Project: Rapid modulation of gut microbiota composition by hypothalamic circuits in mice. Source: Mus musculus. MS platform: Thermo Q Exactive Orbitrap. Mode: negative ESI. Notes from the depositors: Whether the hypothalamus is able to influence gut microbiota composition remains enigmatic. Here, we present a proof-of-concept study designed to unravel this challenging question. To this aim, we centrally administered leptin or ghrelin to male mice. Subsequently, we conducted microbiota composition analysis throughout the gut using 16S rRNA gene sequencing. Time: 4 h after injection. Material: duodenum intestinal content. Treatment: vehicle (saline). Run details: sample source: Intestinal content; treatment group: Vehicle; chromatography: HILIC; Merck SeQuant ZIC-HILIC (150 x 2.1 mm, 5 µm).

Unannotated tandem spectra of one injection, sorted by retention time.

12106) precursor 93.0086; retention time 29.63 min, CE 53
(93.010,1000),(65.015,791),(64.007,372),(84.015,251),(52.939,213)

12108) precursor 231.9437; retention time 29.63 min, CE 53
(61.988,1000),(99.927,123),(91.989,49)

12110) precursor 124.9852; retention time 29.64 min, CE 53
(61.988,1000),(96.961,92),(91.992,71),(104.915,43)

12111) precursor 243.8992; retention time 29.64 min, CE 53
(61.988,1000),(91.993,101),(91.988,78),(190.793,67),(184.229,65),(55.047,53)

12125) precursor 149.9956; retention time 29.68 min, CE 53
(149.996,1000),(106.006,536),(77.013,207),(73.564,186),(68.207,181),(56.240,169),(50.532,168),(55.501,168),(53.694,154)

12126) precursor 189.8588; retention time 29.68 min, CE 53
(61.988,1000),(143.867,526),(161.877,402),(189.859,61)

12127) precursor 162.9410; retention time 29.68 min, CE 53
(61.988,1000)

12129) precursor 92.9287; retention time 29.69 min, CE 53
(92.929,1000),(65.015,979),(90.068,373),(84.112,279),(64.007,266),(62.964,217)

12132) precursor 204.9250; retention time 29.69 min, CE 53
(61.988,1000),(111.624,56),(147.456,55),(90.134,55),(143.278,54),(129.033,51),(79.273,49),(60.300,45)

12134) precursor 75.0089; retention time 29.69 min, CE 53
(75.009,1000),(68.017,212),(58.763,190),(53.194,179),(55.965,177)

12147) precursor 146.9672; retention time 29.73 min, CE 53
(61.988,1000)

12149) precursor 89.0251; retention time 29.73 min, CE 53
(89.025,1000),(86.634,72),(62.718,70),(74.337,65),(65.249,63)

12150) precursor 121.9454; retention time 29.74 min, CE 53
(61.988,1000)

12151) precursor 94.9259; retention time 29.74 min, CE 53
(94.926,1000),(91.993,364),(91.989,351),(82.151,318),(90.282,307),(66.739,255),(79.174,246),(75.580,240),(63.420,238)

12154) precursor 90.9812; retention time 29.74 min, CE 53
(86.067,1000),(63.943,923),(79.016,877),(72.072,871),(86.964,865),(55.946,855),(52.076,854),(81.940,836),(70.952,756),(74.995,747)

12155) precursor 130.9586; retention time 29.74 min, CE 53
(91.992,1000),(86.941,435),(89.033,317),(81.930,313)

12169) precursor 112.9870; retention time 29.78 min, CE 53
(68.996,1000)

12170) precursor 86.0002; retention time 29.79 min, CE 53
(86.000,1000),(71.500,60),(80.251,45)

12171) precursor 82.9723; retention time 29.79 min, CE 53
(63.422,1000),(67.291,902),(51.652,871),(62.324,816),(55.976,776)

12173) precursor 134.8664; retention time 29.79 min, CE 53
(134.867,1000),(92.026,438),(65.014,273),(108.102,88)

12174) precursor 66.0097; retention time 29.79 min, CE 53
(66.010,1000)

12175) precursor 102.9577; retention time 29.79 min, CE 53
(61.988,1000),(91.991,948),(72.818,397),(71.833,322),(64.545,320)

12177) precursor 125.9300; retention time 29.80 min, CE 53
(125.931,1000),(91.991,856),(65.999,521),(69.986,411)

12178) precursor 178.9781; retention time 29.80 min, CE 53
(84.991,1000),(91.993,218),(124.934,215),(107.575,188),(55.714,161),(50.162,160),(52.180,149),(53.577,134)

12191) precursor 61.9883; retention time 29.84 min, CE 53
(61.988,1000)

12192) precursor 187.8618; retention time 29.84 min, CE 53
(61.988,1000),(141.869,467),(159.880,352),(187.862,49)

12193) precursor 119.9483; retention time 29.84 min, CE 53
(61.988,1000)

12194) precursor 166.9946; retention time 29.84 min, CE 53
(68.996,1000),(91.990,165),(115.023,159),(129.148,154)

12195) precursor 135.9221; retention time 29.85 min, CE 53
(61.988,1000),(91.992,57),(58.937,56)

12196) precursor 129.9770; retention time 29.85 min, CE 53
(61.988,1000),(75.017,57),(62.942,52),(57.130,45)

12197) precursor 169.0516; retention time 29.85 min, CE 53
(91.993,1000),(138.295,895),(61.447,890),(95.841,869),(66.156,834),(57.596,810),(84.401,749),(53.137,714),(60.589,674),(54.233,606)

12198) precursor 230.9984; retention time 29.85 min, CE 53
(68.996,1000),(84.982,159),(158.005,150),(93.994,134),(83.906,130)

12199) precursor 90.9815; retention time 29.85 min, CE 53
(52.201,1000),(54.514,946)

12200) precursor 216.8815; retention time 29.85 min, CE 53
(61.988,1000),(124.893,258),(91.990,214),(57.953,90),(66.057,88)

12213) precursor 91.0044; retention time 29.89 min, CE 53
(69.203,1000),(74.618,914),(64.707,890)

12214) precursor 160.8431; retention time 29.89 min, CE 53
(160.843,1000),(91.992,46),(129.131,39),(131.029,34),(119.934,32),(75.987,28),(59.911,26)

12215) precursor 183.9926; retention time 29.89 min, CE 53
(68.996,1000),(69.999,449),(113.990,236),(112.987,120)

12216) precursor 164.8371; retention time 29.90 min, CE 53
(164.837,1000),(61.988,411),(95.950,127),(125.841,118)

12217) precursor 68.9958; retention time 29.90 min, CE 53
(60.604,1000)

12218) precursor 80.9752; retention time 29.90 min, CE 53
(61.438,1000)

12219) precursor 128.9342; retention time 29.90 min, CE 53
(84.944,1000),(91.993,322),(83.135,122),(78.596,107),(78.032,105),(63.546,101),(54.102,94)

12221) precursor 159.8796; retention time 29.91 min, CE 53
(61.988,1000),(159.880,463),(130.352,315),(70.379,304),(135.328,300),(75.246,293),(77.436,290),(99.191,287),(56.894,251)

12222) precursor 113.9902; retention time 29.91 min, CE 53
(69.999,1000),(68.996,917),(84.986,521),(91.990,442)

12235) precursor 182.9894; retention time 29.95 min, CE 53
(68.996,1000),(112.987,283)

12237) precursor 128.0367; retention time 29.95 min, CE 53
(128.037,1000),(115.428,405),(103.564,376),(84.733,352),(117.678,323),(86.722,321),(65.327,306),(86.837,299),(81.079,290)

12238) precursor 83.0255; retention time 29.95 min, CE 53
(83.025,1000),(72.431,90),(72.098,80),(79.959,80),(63.145,71),(62.384,65)

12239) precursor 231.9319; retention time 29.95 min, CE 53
(61.988,1000),(99.927,203),(91.992,68),(166.135,58),(70.927,44)

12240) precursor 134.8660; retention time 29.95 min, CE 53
(134.867,1000),(92.026,599),(65.015,292),(91.991,151),(77.978,122)

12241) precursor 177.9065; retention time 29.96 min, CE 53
(61.988,1000),(91.990,175),(52.069,146),(127.217,127),(118.453,115),(54.148,94)

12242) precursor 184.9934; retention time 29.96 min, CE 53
(68.996,1000),(153.555,144),(173.993,143),(50.914,128)

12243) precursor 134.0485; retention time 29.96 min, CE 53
(134.049,1000),(107.038,591),(92.026,449),(81.870,375),(77.959,352),(69.917,332),(57.016,329)

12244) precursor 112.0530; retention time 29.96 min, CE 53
(112.053,1000),(68.996,298),(84.914,281),(94.018,265),(100.985,255)

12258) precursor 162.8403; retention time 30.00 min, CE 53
(61.988,1000),(162.840,671)

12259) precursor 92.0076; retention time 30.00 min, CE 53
(75.764,1000),(80.466,894)

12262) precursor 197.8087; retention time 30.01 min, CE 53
(61.988,1000),(162.841,744),(160.843,218),(68.996,189),(77.896,155)

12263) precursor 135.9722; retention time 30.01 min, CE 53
(61.988,1000),(135.972,155),(91.990,81),(59.895,58),(114.912,57)

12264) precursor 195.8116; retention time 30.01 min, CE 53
(160.843,1000),(61.988,343),(91.990,292),(189.593,187),(142.292,185),(84.197,183)

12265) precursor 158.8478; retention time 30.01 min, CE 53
(91.993,1000),(91.988,897),(120.115,625),(113.917,599)

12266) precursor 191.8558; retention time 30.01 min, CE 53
(61.988,1000),(145.865,329),(91.991,286),(92.999,215),(163.874,196),(54.955,131)

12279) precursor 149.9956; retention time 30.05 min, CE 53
(149.996,1000),(106.006,611),(91.993,281),(91.988,177),(99.081,172)

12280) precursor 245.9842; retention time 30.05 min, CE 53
(61.988,1000)

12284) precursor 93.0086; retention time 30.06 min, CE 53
(93.010,1000),(65.015,947),(65.999,352),(64.006,303),(55.011,172)

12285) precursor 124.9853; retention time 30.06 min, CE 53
(61.988,1000),(96.961,134),(91.991,118),(89.069,47)

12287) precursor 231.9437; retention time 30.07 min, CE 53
(61.988,1000),(99.927,153),(180.604,60),(91.990,52),(168.422,51),(73.674,47),(79.387,47),(55.119,46),(61.133,44),(148.520,44)

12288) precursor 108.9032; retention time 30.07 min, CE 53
(67.957,1000),(62.827,834),(67.960,786),(54.835,691)

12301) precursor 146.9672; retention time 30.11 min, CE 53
(61.988,1000)

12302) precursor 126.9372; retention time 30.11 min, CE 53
(82.947,1000),(121.162,61),(58.891,59)

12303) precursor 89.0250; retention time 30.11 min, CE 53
(89.025,1000),(60.769,96),(64.382,93),(56.500,92),(58.606,87),(59.915,74)

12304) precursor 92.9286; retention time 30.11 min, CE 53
(92.929,1000),(65.015,628),(65.999,352),(65.058,152)

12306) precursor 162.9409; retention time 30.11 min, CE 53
(61.988,1000),(91.991,74)

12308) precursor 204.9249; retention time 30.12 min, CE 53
(61.988,1000),(91.991,126),(134.318,80),(75.307,72),(88.548,63),(179.706,63),(53.590,62),(53.575,62),(87.285,58),(62.598,57)

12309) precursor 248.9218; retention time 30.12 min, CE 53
(99.927,1000),(91.989,320),(220.176,284),(61.988,253),(215.972,222),(94.995,209),(101.083,186)

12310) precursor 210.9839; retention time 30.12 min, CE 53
(91.992,1000),(161.593,798),(168.359,773),(68.996,728),(100.202,715),(96.093,695),(110.746,687),(153.654,673),(87.448,647),(63.611,636)

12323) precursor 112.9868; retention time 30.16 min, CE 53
(68.996,1000)

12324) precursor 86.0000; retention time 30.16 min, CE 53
(86.000,1000),(67.112,42),(51.640,40),(69.673,39)

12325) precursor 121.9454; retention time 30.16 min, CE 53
(61.988,1000)

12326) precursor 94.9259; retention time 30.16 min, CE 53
(94.926,1000),(88.204,281),(77.678,260),(83.028,249),(54.193,190)

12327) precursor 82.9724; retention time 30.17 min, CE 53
(71.513,1000),(59.461,745),(59.575,730)

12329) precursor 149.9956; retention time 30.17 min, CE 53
(91.990,1000),(92.928,940),(55.534,718),(107.356,681),(85.970,600),(51.521,564)

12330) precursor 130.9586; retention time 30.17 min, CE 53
(86.940,1000),(91.990,985),(74.574,842),(72.358,822),(72.757,785),(52.137,784),(57.636,769),(57.168,761),(61.041,682),(50.338,675)

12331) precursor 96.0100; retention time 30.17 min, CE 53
(68.014,1000),(50.003,555),(96.010,441),(91.990,222)

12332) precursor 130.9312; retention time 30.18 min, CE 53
(86.941,1000),(103.888,589),(60.464,506),(82.933,495),(110.398,484),(53.344,422)

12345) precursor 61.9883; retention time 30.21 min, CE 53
(61.988,1000)

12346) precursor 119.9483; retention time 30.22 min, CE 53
(61.988,1000)

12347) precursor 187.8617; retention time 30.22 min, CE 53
(61.988,1000),(141.869,625),(159.880,404),(187.863,49)

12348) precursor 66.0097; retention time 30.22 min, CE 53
(66.010,1000)

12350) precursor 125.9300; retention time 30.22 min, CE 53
(125.930,1000),(65.999,396),(105.139,258),(89.902,238)

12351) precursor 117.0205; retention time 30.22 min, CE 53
(99.927,1000),(73.030,910),(90.010,205),(117.020,146),(82.082,144)

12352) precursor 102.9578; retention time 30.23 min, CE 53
(61.988,1000),(59.014,464),(77.867,387),(52.307,382),(68.982,371),(87.657,370),(78.301,370),(50.425,369),(63.518,366)

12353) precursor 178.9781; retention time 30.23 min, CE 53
(84.991,1000),(91.991,486),(108.884,208),(159.901,205),(50.945,174)

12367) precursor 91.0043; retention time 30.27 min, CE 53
(78.988,1000),(72.072,967),(70.095,958),(52.044,935),(81.949,886),(57.946,879),(61.955,853),(53.980,851),(51.915,801),(57.089,800)

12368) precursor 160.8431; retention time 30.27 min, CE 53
(160.843,1000),(91.991,90),(68.245,63),(98.451,47),(80.821,45),(129.172,44),(51.436,36)

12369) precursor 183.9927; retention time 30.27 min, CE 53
(68.996,1000),(69.999,514),(113.990,185),(112.987,87)

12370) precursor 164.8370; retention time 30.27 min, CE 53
(164.838,1000),(61.988,371),(88.836,122),(69.865,116),(73.254,113),(82.219,112),(52.554,110),(79.308,108),(52.094,99)

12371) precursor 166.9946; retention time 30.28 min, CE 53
(68.996,1000),(91.992,142),(83.989,127),(78.017,124)

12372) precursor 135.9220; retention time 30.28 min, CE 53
(61.988,1000),(91.993,101),(101.100,85),(118.016,68),(65.083,55)

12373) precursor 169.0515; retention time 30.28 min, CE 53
(91.993,1000),(80.764,702),(83.014,684),(91.988,645),(140.305,625)

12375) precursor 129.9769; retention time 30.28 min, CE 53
(61.988,1000),(111.912,95),(118.619,87),(74.481,75),(84.397,75),(91.991,70),(50.522,67),(60.148,59)

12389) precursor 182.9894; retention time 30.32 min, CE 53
(68.996,1000),(112.987,270)

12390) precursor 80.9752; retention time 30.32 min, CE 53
(76.827,1000),(70.998,926),(50.310,735)
